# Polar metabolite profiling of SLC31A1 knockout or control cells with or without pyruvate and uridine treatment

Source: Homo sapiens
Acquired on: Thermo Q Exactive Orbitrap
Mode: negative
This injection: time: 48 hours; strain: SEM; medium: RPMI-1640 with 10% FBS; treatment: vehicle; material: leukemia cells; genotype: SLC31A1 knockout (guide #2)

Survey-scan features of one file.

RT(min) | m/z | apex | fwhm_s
18.94 | 856.680 | 1.2e5 | 23
18.94 | 750.715 | 1.2e5 | 28
18.94 | 506.832 | 1.1e5 | 26
18.94 | 383.857 | 1.0e5 | 28
18.94 | 689.745 | 7.5e4 | 18
18.96 | 628.774 | 1.6e5 | 26
19.00 | 355.873 | 1.6e5 | 30
19.02 | 734.738 | 8.0e4 | 25
19.02 | 840.708 | 7.7e4 | 25
19.04 | 363.860 | 1.3e5 | 37
19.07 | 347.887 | 8.6e4 | 22
19.39 | 94.993 | 4.3e5 | 63
19.41 | 116.960 | 5.2e5 | 6
19.54 | 99.009 | 3.4e5 | 19
19.54 | 112.988 | 1.0e5 | 33
19.62 | 89.024 | 4.2e5 | 16
19.67 | 112.988 | 7.5e4 | 6
19.78 | 129.020 | 5.5e5 | 13
19.80 | 99.009 | 3.0e5 | 11
19.88 | 112.988 | 7.7e4 | 6
19.91 | 94.993 | 5.2e5 | 33
